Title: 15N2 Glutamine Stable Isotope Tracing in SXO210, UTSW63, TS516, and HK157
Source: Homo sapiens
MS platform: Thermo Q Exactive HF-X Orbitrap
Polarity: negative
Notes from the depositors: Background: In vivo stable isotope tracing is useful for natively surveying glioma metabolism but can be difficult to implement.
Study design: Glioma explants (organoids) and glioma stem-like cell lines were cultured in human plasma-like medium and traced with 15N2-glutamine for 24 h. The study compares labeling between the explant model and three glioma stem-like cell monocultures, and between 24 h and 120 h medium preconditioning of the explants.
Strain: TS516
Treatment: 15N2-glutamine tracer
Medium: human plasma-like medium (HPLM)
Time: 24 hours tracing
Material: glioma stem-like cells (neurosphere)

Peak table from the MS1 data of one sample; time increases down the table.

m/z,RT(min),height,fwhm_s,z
340.924,8.56,1.3e5,15,-
235.953,8.56,1.1e5,24,-
213.017,8.56,9.7e4,7,-
236.918,8.56,7.4e4,20,-
344.005,8.56,6.6e4,9,-
292.891,8.56,5.2e4,19,-
335.902,8.56,4.7e4,20,-
538.860,8.56,4.4e4,8,-
117.056,8.56,4.3e4,21,-
233.924,8.56,4.0e4,14,-
280.903,8.56,3.6e4,14,-
161.045,8.58,7.2e5,4,-
174.954,8.58,1.5e5,18,-
286.912,8.58,1.1e5,16,-
257.924,8.58,9.2e4,16,-
288.909,8.58,6.2e4,7,-
339.927,8.58,4.2e4,16,-
308.015,8.58,4.1e4,6,-
313.931,8.58,4.0e4,12,-
179.056,8.60,4.7e5,5,-
165.058,8.60,9.6e4,16,-
204.913,8.60,6.3e4,18,-
185.118,8.60,4.8e4,20,-
337.898,8.60,3.6e4,12,-
144.066,8.62,2.7e5,8,-
231.062,8.62,1.9e5,9,-
145.050,8.62,1.8e5,9,-
170.046,8.62,1.3e5,9,-
217.083,8.62,9.5e4,8,-
210.038,8.62,7.8e4,8,-
160.949,8.62,5.7e4,21,-
239.016,8.62,5.4e4,11,-
267.027,8.62,5.3e4,22,-
92.928,8.62,5.1e4,20,-
492.031,8.62,4.9e4,6,-
280.020,8.62,4.8e4,6,-
93.034,8.62,3.5e4,9,-
292.041,8.62,3.5e4,6,-
258.038,8.64,2.1e5,7,-
197.970,8.64,1.3e5,12,-
257.114,8.64,6.9e4,6,-
243.062,8.64,5.5e4,7,-
321.962,8.64,5.1e4,6,-
344.958,8.64,4.8e4,18,-
403.911,8.64,4.4e4,6,-
385.015,8.64,3.4e4,8,-
275.125,8.66,5.1e5,7,1
217.989,8.66,1.9e5,8,-
76.970,8.66,1.8e5,124,-
99.045,8.66,1.6e5,7,-
303.012,8.66,1.6e5,8,-
188.060,8.66,1.1e5,5,-
304.018,8.66,1.0e5,13,-
300.049,8.66,1.0e5,12,-
295.966,8.66,8.2e4,8,-
182.021,8.66,8.2e4,24,-
297.106,8.66,8.1e4,6,-
281.030,8.66,6.5e4,7,-
265.019,8.66,6.4e4,12,-
188.010,8.66,6.4e4,6,-
243.997,8.66,5.7e4,9,-
318.986,8.66,5.3e4,8,-
418.901,8.66,4.7e4,18,-
259.971,8.66,4.2e4,10,-
362.951,8.66,4.0e4,6,-
109.041,8.66,3.7e4,21,-
222.015,8.68,4.3e5,13,-
341.973,8.68,1.6e5,12,-
237.989,8.68,1.4e5,12,-
176.010,8.68,8.5e4,37,-
319.992,8.68,7.1e4,10,-
161.994,8.68,6.0e4,12,-
259.037,8.68,5.1e4,5,-
333.971,8.68,4.5e4,16,-
204.051,8.68,3.8e4,6,-
142.929,8.68,3.4e4,7,-
326.000,8.70,1.3e5,12,-
320.075,8.70,1.0e5,8,-
341.999,8.70,9.8e4,14,-
139.007,8.70,6.0e4,8,-
423.977,8.70,5.3e4,12,-
139.981,8.70,5.1e4,9,-
253.050,8.70,4.9e4,5,-
96.977,8.70,4.7e4,47,-
309.170,8.70,4.7e4,47,-
172.970,8.70,4.6e4,22,-
439.951,8.70,4.1e4,9,-
115.999,8.71,4.1e5,19,-
237.055,8.71,1.8e5,8,-
128.010,8.71,1.7e5,9,-
116.928,8.71,1.1e5,30,-
208.065,8.71,9.1e4,19,-
382.100,8.71,8.9e4,7,-
143.035,8.71,7.3e4,34,-
284.029,8.71,7.0e4,9,-
357.948,8.71,6.9e4,10,-
327.181,8.71,4.9e4,27,-
438.984,8.71,4.9e4,7,-
126.019,8.71,4.1e4,200,-
282.033,8.73,4.5e5,9,-
